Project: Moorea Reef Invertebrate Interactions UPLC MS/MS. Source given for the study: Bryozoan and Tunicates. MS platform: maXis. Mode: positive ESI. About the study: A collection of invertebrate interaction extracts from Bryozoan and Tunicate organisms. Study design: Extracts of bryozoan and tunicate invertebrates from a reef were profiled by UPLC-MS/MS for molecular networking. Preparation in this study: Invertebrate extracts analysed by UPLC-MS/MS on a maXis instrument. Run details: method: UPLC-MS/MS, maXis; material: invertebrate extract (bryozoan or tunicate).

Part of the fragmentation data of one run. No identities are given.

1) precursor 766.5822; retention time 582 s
[764.5765, 253]
[764.5068, 180]
[763.4945, 176]
[763.4845, 192]
[762.8436, 184]
[762.6239, 318]
[710.5038, 203]
[709.4998, 414]
[621.5274, 176]
[610.5190, 222]
[544.1559, 176]
[430.9143, 418]
[405.2999, 234]
[390.3089, 226]
[389.3044, 1000]
[387.3061, 176]
[378.2711, 364]
[363.2509, 199]
[362.9281, 418]
[345.3014, 180]
[321.3149, 176]
[293.2867, 211]
[286.9065, 184]
[228.9577, 211]
[226.9524, 556]
[184.0710, 655]
[169.0824, 172]
[118.0817, 184]

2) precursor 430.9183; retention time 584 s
[429.3319, 181]
[429.2290, 181]
[361.2713, 176]
[312.2873, 200]
[311.3004, 263]
[304.9393, 215]
[250.1507, 141]
[238.1646, 176]
[226.9518, 176]
[222.8714, 127]
[220.0772, 141]
[197.1276, 161]
[187.1809, 151]
[184.0646, 156]
[180.0019, 141]
[160.9683, 171]
[158.9625, 1000]
[122.0943, 254]
[99.0786, 219]
[94.8776, 205]

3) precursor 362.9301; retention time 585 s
[361.2653, 407]
[353.0360, 66]
[332.3423, 124]
[331.9653, 66]
[331.3314, 168]
[321.2860, 106]
[305.1410, 93]
[301.8769, 146]
[297.2057, 212]
[294.1959, 186]
[279.1678, 181]
[254.2412, 168]
[253.1862, 66]
[237.1406, 128]
[228.9460, 243]
[226.9491, 761]
[193.0809, 226]
[167.1408, 203]
[160.9684, 181]
[159.1466, 84]
[158.9630, 1000]
[148.1212, 159]
[132.0586, 159]
[123.1161, 177]
[90.9799, 203]
[88.1173, 66]
[88.0930, 177]
[68.9302, 190]

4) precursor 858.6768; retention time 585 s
[858.6667, 1000]
[856.7047, 239]
[856.5759, 245]
[855.5797, 331]
[855.4518, 282]
[840.0880, 233]
[798.6065, 233]
[788.5656, 356]
[717.4937, 245]
[674.6033, 319]
[566.8777, 245]
[553.2886, 301]
[517.9278, 282]
[431.3458, 251]
[430.9120, 558]
[362.9243, 282]
[340.3525, 276]
[322.0280, 282]
[308.8559, 239]
[291.1540, 325]
[271.9829, 325]
[235.1234, 344]
[226.9760, 368]
[221.1616, 356]
[220.1364, 270]
[185.0780, 374]
[184.0755, 368]
[182.1538, 331]

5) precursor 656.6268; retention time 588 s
[655.0425, 339]
[654.5669, 736]
[654.5512, 438]
[633.7617, 364]
[613.5662, 347]
[604.3047, 322]
[528.8762, 397]
[518.5001, 372]
[502.5027, 446]
[499.4780, 331]
[429.2914, 339]
[401.3712, 413]
[390.4251, 380]
[384.3924, 372]
[372.3528, 934]
[372.2454, 347]
[343.3203, 893]
[318.8772, 388]
[311.2938, 430]
[294.9677, 397]
[263.2504, 322]
[233.1150, 356]
[226.9492, 356]
[206.1138, 331]
[140.0477, 662]
[120.0863, 711]
[119.0857, 1000]
[91.0559, 463]

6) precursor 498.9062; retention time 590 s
[497.2981, 169]
[496.8325, 56]
[486.3064, 66]
[486.2055, 43]
[479.1920, 56]
[469.2648, 93]
[455.4257, 109]
[455.3154, 113]
[454.3652, 166]
[443.2582, 109]
[443.1828, 43]
[427.2624, 113]
[389.2432, 70]
[371.1603, 89]
[339.1760, 119]
[334.2780, 142]
[333.2388, 149]
[270.2822, 159]
[234.1214, 156]
[228.9523, 116]
[226.9530, 305]
[208.2094, 192]
[207.0659, 76]
[182.1272, 149]
[159.9658, 142]
[159.1117, 93]
[158.9628, 1000]

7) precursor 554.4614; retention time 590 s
[552.5783, 415]
[551.6277, 958]
[551.3339, 404]
[520.2803, 500]
[508.4933, 415]
[452.0406, 404]
[385.1495, 521]
[325.3097, 436]
[317.2116, 447]
[313.3396, 468]
[312.2951, 873]
[311.2984, 1000]
[296.3392, 404]
[286.3012, 670]
[284.2753, 426]
[283.2584, 1000]
[270.2868, 490]
[268.2600, 404]
[258.9888, 458]
[256.2566, 511]
[237.1195, 490]
[226.9487, 617]
[197.0805, 394]
[184.1648, 490]
[180.0662, 404]
[163.9957, 628]
[162.9404, 415]
[158.9612, 394]

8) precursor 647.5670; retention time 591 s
[645.6020, 1000]
[645.5217, 852]
[643.7688, 400]
[630.6598, 470]
[604.8170, 444]
[555.4935, 339]
[527.4522, 339]
[505.3350, 348]
[502.4909, 417]
[498.8149, 357]
[472.4487, 339]
[445.2693, 339]
[373.6696, 400]
[360.3303, 357]
[350.1899, 339]
[309.9821, 391]
[284.2378, 339]
[251.1298, 374]
[243.9358, 409]
[237.1127, 461]
[226.9547, 391]
[211.1292, 383]
[203.1034, 400]
[193.1931, 452]
[185.0778, 357]
[158.9633, 818]
[155.0927, 522]
[150.1247, 339]

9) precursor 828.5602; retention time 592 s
[825.6639, 424]
[824.6021, 394]
[819.9275, 414]
[781.2123, 404]
[771.4920, 485]
[769.4827, 1000]
[762.5187, 424]
[759.6052, 424]
[759.4964, 454]
[742.5333, 404]
[729.5183, 495]
[644.6060, 475]
[623.2982, 404]
[557.4165, 444]
[492.1380, 394]
[440.9146, 454]
[430.9155, 636]
[420.8631, 394]
[346.2516, 495]
[278.1607, 485]
[254.1422, 424]
[226.9593, 414]
[196.0814, 404]
[184.0753, 798]
[180.1403, 495]
[159.1111, 485]
[146.9828, 838]
[125.0234, 384]

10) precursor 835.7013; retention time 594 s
[768.6200, 111]
[768.5812, 96]
[656.7679, 107]
[631.3643, 105]
[608.8346, 94]
[595.5298, 98]
[566.9364, 94]
[566.8853, 90]
[498.8974, 236]
[462.2241, 86]
[432.9122, 88]
[431.9237, 94]
[430.9119, 425]
[362.9251, 418]
[354.8878, 90]
[269.2310, 84]
[227.9536, 82]
[226.9502, 138]
[217.1715, 82]
[199.1572, 105]
[191.9786, 90]
[185.0735, 176]
[184.1003, 123]
[184.0730, 1000]
[181.2340, 100]
[175.1463, 115]
[168.0959, 117]
[122.1206, 115]

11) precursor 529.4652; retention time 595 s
[527.4421, 424]
[527.3648, 333]
[526.4039, 360]
[513.3898, 360]
[499.4241, 369]
[497.2973, 333]
[482.3967, 405]
[469.3976, 333]
[445.3705, 333]
[419.2375, 333]
[400.8967, 387]
[400.7852, 324]
[396.0965, 433]
[375.3636, 297]
[342.2594, 360]
[331.2841, 351]
[283.2631, 460]
[270.9735, 414]
[242.2769, 297]
[235.0501, 351]
[191.0622, 342]
[185.1321, 396]
[179.1064, 424]
[170.1057, 378]
[158.9584, 1000]
[150.0250, 460]
[141.1537, 442]
[140.1491, 387]

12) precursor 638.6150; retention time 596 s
[637.0704, 297]
[636.5865, 492]
[636.5032, 246]
[635.5808, 451]
[604.8472, 241]
[588.7162, 277]
[554.8571, 226]
[540.6411, 221]
[458.8656, 226]
[435.2335, 226]
[398.3840, 231]
[383.3712, 226]
[382.3788, 395]
[355.1920, 277]
[329.3107, 261]
[313.2654, 261]
[311.2912, 277]
[307.7524, 272]
[305.2696, 221]
[289.2143, 226]
[283.2948, 226]
[283.2593, 1000]
[243.9424, 205]
[226.9536, 626]
[169.0439, 205]
[166.0882, 308]
[164.1994, 231]
[153.1645, 241]

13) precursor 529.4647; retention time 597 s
[527.4475, 862]
[527.4030, 554]
[527.2990, 739]
[527.0204, 446]
[526.4316, 631]
[525.8157, 585]
[513.3671, 508]
[502.8172, 369]
[499.1667, 569]
[497.2488, 339]
[488.3300, 477]
[483.3892, 646]
[482.4014, 539]
[448.3012, 415]
[433.3434, 677]
[317.9082, 800]
[281.9025, 600]
[280.1520, 415]
[263.1567, 816]
[258.2209, 585]
[231.1271, 523]
[226.9453, 493]
[179.1145, 800]
[177.1104, 692]
[158.9601, 1000]
[140.1418, 385]
[121.9626, 508]
[115.0734, 646]

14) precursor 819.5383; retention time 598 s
[819.5427, 255]
[819.5299, 368]
[816.5523, 304]
[747.7096, 236]
[622.3786, 323]
[621.3729, 209]
[591.0689, 218]
[583.4096, 236]
[457.9118, 209]
[403.2885, 218]
[377.2583, 232]
[372.0381, 214]
[361.2414, 250]
[346.9821, 209]
[282.7882, 209]
[271.2062, 300]
[251.1838, 223]
[212.1510, 241]
[201.1611, 259]
[185.0825, 214]
[184.0729, 1000]
[171.1187, 218]
[156.1052, 209]
[149.1421, 227]
[141.0711, 259]
[96.0806, 218]
[81.1171, 218]
[74.0792, 241]

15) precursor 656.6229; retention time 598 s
[656.6172, 1000]
[654.5800, 299]
[590.5472, 335]
[586.8743, 203]
[570.8627, 263]
[555.5133, 175]
[520.5096, 359]
[519.4904, 175]
[518.4908, 390]
[502.4994, 319]
[500.4796, 247]
[417.0335, 175]
[404.3532, 175]
[385.2155, 179]
[348.2169, 239]
[347.2394, 195]
[347.2116, 251]
[325.2198, 215]
[305.1424, 191]
[284.3087, 179]
[280.2686, 179]
[269.1400, 187]
[264.2746, 231]
[189.1591, 171]
[173.0995, 239]
[135.0560, 203]
[119.0870, 175]
[107.9770, 239]

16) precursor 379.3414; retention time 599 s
[379.3399, 767]
[377.2277, 400]
[333.1626, 800]
[329.6648, 534]
[323.2073, 800]
[265.1903, 750]
[253.1896, 667]
[250.1102, 734]
[239.1913, 984]
[228.9011, 317]
[226.0722, 734]
[222.9074, 900]
[219.8534, 250]
[199.1437, 217]
[175.0283, 517]
[172.1171, 1000]
[163.1511, 483]
[159.1167, 483]
[158.9649, 883]
[155.0881, 700]
[153.0539, 750]
[149.1859, 300]
[148.1213, 667]
[146.1070, 850]
[133.1077, 800]

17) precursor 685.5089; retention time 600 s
[685.5043, 1000]
[683.5480, 365]
[646.4921, 163]
[620.4027, 156]
[617.5673, 174]
[596.5255, 181]
[590.4929, 219]
[545.5027, 156]
[542.4850, 222]
[531.5178, 160]
[487.3850, 177]
[445.7944, 156]
[428.8870, 188]
[417.3418, 160]
[361.7137, 153]
[347.2186, 243]
[335.1835, 156]
[333.3181, 191]
[325.2731, 156]
[325.1620, 153]
[308.2408, 181]
[298.9155, 153]
[242.9305, 181]
[197.0717, 198]
[164.0052, 285]
[158.9636, 163]
[155.9088, 160]
[124.1201, 153]

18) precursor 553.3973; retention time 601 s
[551.6259, 207]
[551.3918, 116]
[551.3543, 276]
[550.6318, 398]
[550.3912, 152]
[533.3306, 110]
[513.4423, 130]
[435.3368, 122]
[401.1992, 152]
[387.3612, 105]
[314.1819, 193]
[313.1775, 1000]
[311.2914, 110]
[300.2753, 122]
[298.2796, 127]
[294.3203, 160]
[293.2276, 110]
[283.2660, 122]
[279.1871, 105]
[271.1764, 116]
[270.2748, 163]
[268.3018, 108]
[266.1137, 130]
[253.0887, 124]
[226.9471, 119]
[165.0566, 122]
[158.9633, 105]
[121.1029, 155]

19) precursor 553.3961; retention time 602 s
[551.6255, 124]
[551.4011, 172]
[551.3584, 197]
[550.6258, 288]
[550.5676, 132]
[538.5143, 121]
[525.3263, 127]
[505.5221, 124]
[434.3074, 111]
[387.2979, 148]
[350.6921, 140]
[339.1671, 135]
[331.1868, 119]
[314.1878, 315]
[313.1776, 1000]
[312.8915, 119]
[312.2990, 124]
[312.1724, 124]
[311.2996, 137]
[298.9046, 127]
[284.2676, 111]
[283.2658, 162]
[253.1064, 116]
[229.2344, 148]
[226.9531, 121]
[182.1856, 113]
[141.1652, 121]
[109.1059, 154]

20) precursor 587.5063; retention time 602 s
[587.5026, 455]
[585.4866, 209]
[584.5571, 202]
[569.4885, 310]
[530.4261, 155]
[497.4559, 155]
[460.3909, 151]
[435.2945, 239]
[393.0219, 209]
[389.2260, 155]
[387.1765, 185]
[375.2896, 212]
[333.2376, 158]
[312.3210, 347]
[309.2188, 175]
[307.2214, 151]
[285.2935, 205]
[284.2928, 1000]
[269.1327, 155]
[252.8723, 162]
[226.9476, 310]
[209.0734, 172]
[185.0072, 155]
[171.1107, 165]
[144.1011, 178]
[137.0926, 168]
[108.9377, 148]
[59.8914, 151]

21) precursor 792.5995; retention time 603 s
[789.6059, 164]
[789.5809, 254]
[737.5500, 171]
[695.3951, 161]
[655.5698, 214]
[648.5238, 275]
[550.4603, 179]
[545.3763, 154]
[522.5214, 161]
[490.3526, 164]
[476.9332, 154]
[430.8904, 157]
[427.2731, 164]
[352.2694, 157]
[346.1997, 157]
[311.2646, 154]
[306.9565, 164]
[277.2094, 161]
[263.1205, 171]
[233.1871, 164]
[226.9664, 218]
[226.9468, 246]
[184.0723, 1000]
[166.0570, 154]
[148.9959, 157]
[137.0903, 154]
[123.1667, 146]
[90.9759, 150]

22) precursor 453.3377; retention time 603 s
[435.3782, 150]
[433.2974, 167]
[419.2536, 142]
[413.2601, 146]
[406.3268, 154]
[387.1302, 188]
[352.8003, 150]
[351.1808, 208]
[334.9177, 142]
[315.1512, 137]
[283.2529, 204]
[278.1446, 162]
[261.8448, 183]
[254.1395, 171]
[253.1385, 142]
[253.0942, 179]
[221.1140, 150]
[205.0441, 250]
[189.9831, 146]
[188.0362, 179]
[187.0353, 1000]
[180.9850, 183]
[175.0279, 183]
[166.0675, 179]
[149.1297, 254]
[147.0771, 221]
[137.0998, 167]
[120.9891, 183]

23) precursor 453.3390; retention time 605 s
[451.4101, 87]
[451.2200, 90]
[438.3176, 132]
[433.3432, 79]
[419.2377, 96]
[395.2183, 107]
[393.2212, 135]
[386.1879, 96]
[385.3055, 155]
[321.1683, 90]
[305.1653, 141]
[297.2399, 96]
[282.1028, 113]
[277.2101, 121]
[268.7354, 101]
[229.8436, 101]
[205.0456, 158]
[197.0718, 104]
[188.0401, 251]
[187.0667, 146]
[187.0369, 1000]
[182.1243, 124]
[179.0000, 87]
[177.1209, 87]
[171.0981, 121]
[153.0561, 135]
[137.0999, 115]
[114.9134, 141]

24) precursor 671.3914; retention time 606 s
[671.3860, 1000]
[669.6480, 109]
[669.5515, 156]
[669.4778, 151]
[668.5289, 112]
[623.4930, 112]
[607.4714, 102]
[601.4616, 102]
[600.3548, 107]
[516.5206, 107]
[502.8792, 117]
[458.1156, 136]
[430.9036, 109]
[397.2332, 131]
[324.6888, 107]
[317.2486, 105]
[311.2920, 136]
[310.2064, 102]
[302.3054, 219]
[256.2588, 109]
[226.9518, 385]
[218.9221, 119]
[158.9619, 173]
[137.1371, 136]
[128.9548, 100]
[126.0934, 107]
[109.1041, 129]
[53.0407, 141]

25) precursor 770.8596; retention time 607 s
[768.5862, 331]
[767.5938, 167]
[727.4885, 141]
[712.5430, 129]
[709.5037, 199]
[708.3073, 191]
[627.4786, 261]
[568.4896, 129]
[515.4464, 155]
[504.3665, 138]
[431.9083, 132]
[430.9133, 742]
[364.9337, 138]
[362.9227, 707]
[331.2774, 132]
[294.9324, 170]
[263.1408, 147]
[242.9309, 152]
[242.8224, 129]
[239.1236, 138]
[227.9574, 205]
[226.9528, 1000]
[215.1660, 141]
[206.1025, 182]
[184.0696, 188]
[158.9661, 147]
[139.0422, 179]
[135.1138, 155]

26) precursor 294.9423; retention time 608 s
[293.1839, 97]
[237.1011, 184]
[235.1298, 157]
[233.1273, 151]
[227.9452, 90]
[226.9500, 214]
[205.1528, 117]
[179.0694, 137]
[172.9635, 217]
[158.9630, 1000]
[98.0697, 157]
[95.0851, 187]
[92.9790, 207]
[90.9792, 107]

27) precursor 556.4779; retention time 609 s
[556.4697, 1000]
[554.8668, 196]
[554.3599, 138]
[554.2819, 152]
[553.4902, 156]
[524.9316, 225]
[518.7660, 149]
[511.3452, 152]
[496.3669, 167]
[461.3813, 156]
[451.2078, 156]
[445.2368, 141]
[441.2420, 159]
[311.2906, 156]
[308.9119, 127]
[289.3414, 127]
[283.2714, 207]
[277.1773, 145]
[270.3129, 130]
[233.2153, 127]
[226.9528, 156]
[218.9234, 159]
[216.9202, 185]
[215.0288, 156]
[208.9505, 159]
[158.9661, 225]
[148.9430, 170]
[130.0074, 170]

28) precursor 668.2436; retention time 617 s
[666.6414, 787]
[666.5333, 533]
[665.6378, 493]
[662.4496, 507]
[654.8032, 493]
[642.3376, 586]
[635.5103, 720]
[603.4542, 493]
[566.8848, 573]
[565.4204, 773]
[549.4033, 533]
[539.2594, 493]
[535.5154, 547]
[528.5559, 733]
[455.4042, 560]
[430.8959, 520]
[396.2988, 507]
[395.0960, 507]
[394.9932, 493]
[363.9191, 493]
[298.1805, 640]
[235.1056, 493]
[227.9585, 600]
[226.9520, 1000]
[218.9106, 533]
[189.0826, 507]
[145.1013, 707]
[117.0490, 773]

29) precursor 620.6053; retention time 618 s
[617.5421, 217]
[617.5001, 223]
[610.4401, 244]
[580.1993, 261]
[517.8860, 261]
[503.4229, 212]
[489.5561, 234]
[480.7941, 217]
[461.3177, 277]
[369.1922, 310]
[363.9220, 250]
[340.3560, 494]
[337.3376, 272]
[336.3261, 1000]
[335.1685, 217]
[329.2451, 223]
[327.2235, 244]
[322.2809, 332]
[312.3026, 212]
[311.2998, 435]
[308.9043, 223]
[235.2480, 228]
[226.9535, 228]
[216.9399, 304]
[216.9175, 424]
[209.0764, 217]
[197.1134, 244]
[155.0109, 212]

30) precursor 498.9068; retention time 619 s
[497.2345, 68]
[496.8221, 86]
[496.3168, 91]
[495.5550, 88]
[457.2683, 86]
[395.1504, 50]
[367.2038, 76]
[355.1425, 141]
[336.0613, 106]
[263.1271, 93]
[253.1066, 101]
[230.0725, 78]
[226.9496, 481]
[205.1123, 108]
[201.0535, 131]
[160.9176, 78]
[158.9627, 1000]
[145.1009, 76]
[141.0212, 141]
[90.9778, 257]

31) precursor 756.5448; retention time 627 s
[756.5366, 1000]
[753.6381, 326]
[753.5901, 762]
[753.5560, 449]
[753.4473, 313]
[753.3872, 401]
[668.5210, 354]
[644.4007, 299]
[619.4921, 313]
[586.4213, 347]
[571.6850, 306]
[466.3476, 326]
[462.2119, 367]
[373.3088, 340]
[365.3113, 286]
[352.9060, 381]
[352.8919, 306]
[351.2408, 320]
[338.1592, 299]
[337.2480, 313]
[330.2462, 381]
[288.9285, 286]
[272.1372, 286]
[260.9576, 320]
[249.1483, 374]
[226.9459, 286]
[184.0728, 347]
[179.0905, 354]

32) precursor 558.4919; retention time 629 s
[558.4860, 1000]
[556.4680, 62]
[555.4613, 94]
[525.3367, 67]
[519.7172, 68]
[515.2289, 70]
[499.4686, 83]
[488.4177, 59]
[464.7552, 68]
[463.1958, 57]
[435.2457, 64]
[415.4547, 64]
[415.3366, 57]
[412.3794, 62]
[403.2178, 58]
[363.2134, 57]
[335.2175, 58]
[313.8640, 57]
[311.2951, 125]
[308.9083, 67]
[307.1768, 61]
[265.2709, 61]
[253.2716, 67]
[226.9493, 126]
[216.9159, 58]
[150.9350, 64]
[138.1242, 70]
[116.0762, 58]

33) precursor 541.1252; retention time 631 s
[541.1193, 312]
[539.2935, 643]
[538.3724, 384]
[538.3309, 330]
[515.3778, 339]
[507.1524, 384]
[473.3358, 473]
[417.0373, 411]
[363.1338, 322]
[359.3233, 393]
[312.3051, 393]
[310.3081, 402]
[284.2884, 393]
[284.2649, 482]
[283.2698, 348]
[274.2739, 295]
[270.9820, 312]
[269.0844, 447]
[265.2353, 455]
[263.2695, 348]
[262.2539, 295]
[257.2617, 322]
[256.2609, 1000]
[199.8176, 420]
[135.0073, 312]
[133.9763, 339]
[132.9882, 348]
[106.0736, 295]

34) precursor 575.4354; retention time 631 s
[575.4285, 1000]
[573.5072, 116]
[573.4380, 73]
[572.5073, 86]
[572.4438, 53]
[539.7391, 50]
[520.7194, 49]
[515.4001, 80]
[464.3065, 131]
[463.3008, 364]
[416.2495, 47]
[403.1737, 60]
[378.9131, 48]
[373.8394, 49]
[367.7227, 51]
[359.2138, 45]
[321.1895, 46]
[293.1731, 59]
[292.1252, 46]
[265.1283, 47]
[248.9629, 47]
[226.9494, 86]
[219.1353, 50]
[203.1715, 47]
[196.1180, 48]
[175.0306, 58]
[158.9634, 49]
[135.1159, 47]

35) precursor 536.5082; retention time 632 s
[518.4888, 338]
[476.3738, 360]
[472.2415, 331]
[469.3672, 482]
[467.2410, 302]
[445.3577, 353]
[403.2456, 331]
[389.3288, 338]
[344.9765, 360]
[338.3480, 353]
[293.1443, 460]
[291.1944, 309]
[283.1894, 295]
[280.2616, 856]
[263.2733, 338]
[262.2532, 1000]
[256.2596, 554]
[251.1709, 309]
[251.1236, 353]
[243.1196, 324]
[239.0862, 302]
[234.1148, 317]
[226.9578, 360]
[167.0532, 374]
[158.9659, 705]
[147.1158, 511]
[146.1163, 331]
[123.0389, 388]

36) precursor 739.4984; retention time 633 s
[739.5017, 1000]
[737.6154, 679]
[737.5738, 440]
[737.5012, 447]
[736.5931, 262]
[719.5448, 315]
[712.4983, 268]
[670.4870, 262]
[631.4888, 262]
[625.9531, 286]
[554.4905, 274]
[494.8512, 262]
[469.1728, 262]
[461.2732, 500]
[459.2055, 262]
[430.3500, 298]
[379.2806, 280]
[378.2896, 268]
[353.2260, 315]
[322.9846, 256]
[273.1843, 268]
[226.9507, 726]
[214.1861, 250]
[164.9159, 268]
[158.9657, 619]
[137.0573, 315]
[135.0256, 333]
[133.0889, 250]

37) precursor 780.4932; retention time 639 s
[780.4820, 880]
[777.5640, 391]
[647.5545, 594]
[643.5648, 361]
[534.8486, 361]
[508.1704, 376]
[492.2306, 496]
[456.2226, 631]
[393.2876, 609]
[392.3078, 511]
[387.2897, 805]
[387.2171, 338]
[386.2979, 361]
[367.2202, 391]
[331.2195, 338]
[327.1706, 331]
[307.2993, 338]
[271.2326, 323]
[262.1448, 323]
[243.2162, 406]
[226.9489, 1000]
[193.0775, 414]
[184.0739, 504]
[180.0956, 414]
[164.0084, 323]
[158.9622, 331]
[149.0876, 353]
[125.1329, 331]

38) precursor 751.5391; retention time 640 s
[751.5324, 1000]
[749.5992, 261]
[749.5249, 291]
[748.5297, 315]
[742.8665, 187]
[709.4985, 203]
[709.4031, 203]
[707.5047, 286]
[705.5034, 299]
[620.5276, 187]
[619.5102, 195]
[585.5550, 191]
[577.5258, 178]
[535.7135, 187]
[497.3133, 199]
[496.3069, 174]
[495.2993, 328]
[477.4518, 216]
[423.4555, 232]
[365.3130, 174]
[361.2680, 195]
[349.2645, 195]
[294.9437, 216]
[272.9845, 183]
[228.9612, 378]
[226.9492, 340]
[184.0784, 174]
[145.1026, 174]

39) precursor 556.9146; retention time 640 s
[556.9101, 1000]
[555.3026, 686]
[554.8480, 686]
[554.5781, 352]
[554.3718, 371]
[553.8740, 419]
[510.4010, 343]
[504.4690, 343]
[459.3815, 324]
[442.2954, 438]
[420.8972, 343]
[369.3270, 314]
[352.8943, 438]
[344.8589, 314]
[333.2169, 352]
[312.3264, 381]
[308.9033, 495]
[284.9061, 381]
[283.2635, 409]
[273.2113, 352]
[253.7437, 400]
[240.9200, 390]
[226.9507, 895]
[218.9191, 333]
[209.1288, 476]
[193.0774, 324]
[158.9661, 448]
[92.0970, 314]

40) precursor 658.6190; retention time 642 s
[658.6192, 692]
[656.6194, 564]
[655.5146, 301]
[614.4323, 289]
[573.5546, 276]
[571.4844, 276]
[568.0519, 327]
[540.4922, 282]
[519.4863, 494]
[518.4922, 705]
[502.4896, 308]
[500.4794, 1000]
[458.4857, 346]
[424.4866, 263]
[405.2448, 327]
[402.2435, 276]
[331.2657, 282]
[329.3282, 276]
[289.1715, 263]
[282.7810, 256]
[269.1037, 276]
[263.2337, 289]
[262.2524, 449]
[246.2243, 256]
[237.2077, 263]
[233.1176, 256]
[226.9491, 622]
[192.1770, 289]

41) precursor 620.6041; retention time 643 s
[620.5958, 1000]
[618.5566, 102]
[618.4047, 100]
[605.2719, 97]
[575.3184, 110]
[555.2685, 120]
[483.2616, 105]
[369.2879, 118]
[365.1487, 107]
[362.9401, 100]
[354.3335, 102]
[340.3520, 118]
[338.9005, 110]
[338.3258, 105]
[337.3355, 135]
[336.3257, 389]
[313.1733, 118]
[311.2932, 368]
[298.9153, 97]
[282.9416, 102]
[238.1245, 110]
[226.9499, 212]
[216.9283, 120]
[158.9743, 110]
[140.0498, 100]
[137.8693, 151]
[132.8275, 128]
[121.1072, 118]

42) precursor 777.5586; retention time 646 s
[775.6277, 583]
[775.5511, 356]
[637.5531, 783]
[591.5615, 339]
[521.3090, 348]
[502.4956, 409]
[483.3143, 339]
[436.8445, 374]
[436.3416, 374]
[418.3704, 496]
[392.2927, 356]
[389.2913, 339]
[388.3130, 409]
[388.2816, 365]
[387.2943, 356]
[385.2658, 374]
[379.9049, 374]
[362.9252, 452]
[352.9050, 391]
[226.9527, 1000]
[216.9138, 383]
[184.0713, 417]
[164.0104, 452]
[158.9631, 417]
[155.9609, 391]
[134.9980, 417]
[117.0682, 348]
[78.0318, 356]

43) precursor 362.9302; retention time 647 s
[361.1992, 291]
[360.1765, 291]
[347.1788, 396]
[347.1381, 276]
[339.0955, 313]
[321.1296, 157]
[303.1573, 231]
[300.2829, 366]
[243.1419, 246]
[235.0597, 306]
[226.9536, 366]
[205.1500, 239]
[199.1101, 276]
[186.1269, 261]
[178.9870, 246]
[158.9619, 1000]
[81.0348, 343]

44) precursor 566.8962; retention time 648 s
[565.3294, 58]
[564.5085, 51]
[556.3627, 52]
[533.8373, 61]
[375.2448, 52]
[366.9094, 52]
[362.9298, 58]
[325.1663, 61]
[312.3274, 232]
[311.2936, 283]
[302.3026, 51]
[301.2039, 60]
[294.9508, 51]
[285.2922, 109]
[284.2933, 331]
[283.2633, 218]
[282.2904, 58]
[269.3068, 68]
[258.1062, 57]
[256.2657, 57]
[229.0095, 49]
[226.9504, 1000]
[159.9659, 49]
[158.9626, 313]
[149.0961, 61]
[133.9581, 56]
[78.0319, 67]
[67.8988, 70]

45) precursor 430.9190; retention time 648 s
[429.3072, 133]
[416.3031, 117]
[406.9132, 117]
[399.8865, 81]
[384.3224, 113]
[373.1671, 153]
[371.1603, 109]
[363.2139, 133]
[349.1494, 198]
[345.1619, 125]
[333.2025, 161]
[312.2843, 133]
[293.2418, 85]
[288.9593, 109]
[285.1077, 141]
[256.0555, 121]
[249.1800, 129]
[237.1593, 121]
[235.1237, 145]
[226.9555, 564]
[204.8509, 105]
[166.0884, 129]
[165.1694, 173]
[158.9621, 1000]
[155.1426, 157]
[147.0895, 145]
[98.0441, 202]
[90.9766, 238]

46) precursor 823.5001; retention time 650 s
[821.5585, 134]
[820.6204, 134]
[819.6132, 137]
[808.4196, 144]
[805.5549, 209]
[765.6483, 134]
[740.8500, 147]
[692.8495, 150]
[651.4880, 193]
[620.5365, 177]
[592.8489, 199]
[579.2277, 147]
[570.8602, 131]
[505.0312, 147]
[475.9355, 170]
[430.9026, 141]
[403.2975, 173]
[362.9221, 150]
[361.1616, 147]
[294.1308, 160]
[256.2619, 137]
[249.1041, 163]
[226.9488, 1000]
[226.9039, 137]
[184.0722, 242]
[159.9730, 127]
[158.9646, 774]
[132.9835, 131]

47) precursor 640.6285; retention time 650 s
[640.6217, 1000]
[638.6470, 122]
[638.6030, 318]
[583.5387, 131]
[579.5341, 122]
[572.5010, 213]
[541.5056, 120]
[439.1447, 140]
[415.3531, 131]
[369.2003, 131]
[357.3532, 163]
[356.3489, 207]
[355.2478, 149]
[337.3098, 134]
[316.2822, 131]
[312.3351, 155]
[311.3269, 189]
[311.2971, 224]
[286.2703, 125]
[283.2628, 152]
[228.9548, 122]
[226.9510, 222]
[195.0943, 128]
[166.0932, 131]
[165.0566, 120]
[158.9595, 117]
[124.0957, 143]
[105.8565, 137]

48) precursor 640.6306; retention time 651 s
[640.6260, 1000]
[638.6103, 161]
[638.5124, 154]
[573.5059, 264]
[511.4983, 131]
[506.4949, 92]
[504.3129, 108]
[438.7389, 103]
[406.1754, 126]
[404.3175, 117]
[397.0279, 92]
[382.2586, 94]
[382.2275, 90]
[381.2409, 120]
[357.3540, 120]
[356.3501, 239]
[312.8892, 120]
[311.3290, 106]
[311.2892, 232]
[298.9780, 90]
[284.2964, 115]
[283.2603, 85]
[282.2852, 113]
[269.1305, 97]
[265.2919, 101]
[211.1471, 87]
[181.7892, 117]
[158.9687, 191]

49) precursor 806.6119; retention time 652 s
[806.6033, 634]
[804.6025, 390]
[803.6280, 298]
[803.5684, 234]
[747.5253, 200]
[746.5087, 205]
[745.4603, 224]
[737.6123, 259]
[678.0934, 254]
[620.5176, 210]
[619.5324, 273]
[582.4886, 200]
[488.3042, 249]
[482.3102, 239]
[431.9249, 219]
[425.2831, 210]
[420.2651, 195]
[362.9259, 268]
[345.2395, 234]
[321.2757, 263]
[256.2659, 224]
[226.9546, 312]
[209.0828, 259]
[190.9937, 268]
[185.0802, 400]
[184.0731, 1000]
[183.8518, 229]
[111.1141, 283]

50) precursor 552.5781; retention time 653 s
[550.6371, 310]
[505.3814, 187]
[460.3717, 159]
[424.2217, 198]
[366.3368, 171]
[351.2863, 159]
[311.2964, 599]
[305.1660, 159]
[304.2147, 226]
[303.1956, 182]
[287.3120, 159]
[283.2625, 218]
[283.2104, 159]
[280.2624, 242]
[276.2751, 187]
[270.2805, 175]
[269.2906, 226]
[269.1829, 175]
[268.2990, 1000]
[263.2549, 298]
[253.1139, 175]
[225.1075, 171]
[209.1348, 349]
[209.0399, 175]
[200.9471, 167]
[186.1325, 167]
[132.1069, 175]
[95.0891, 182]

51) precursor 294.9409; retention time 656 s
[293.1599, 383]
[290.2927, 74]
[253.1383, 174]
[235.0961, 349]
[227.9570, 221]
[226.9555, 443]
[207.1602, 195]
[205.1526, 289]
[193.0911, 242]
[164.1051, 248]
[159.9733, 148]
[158.9625, 1000]
[90.9740, 302]
[45.9592, 342]
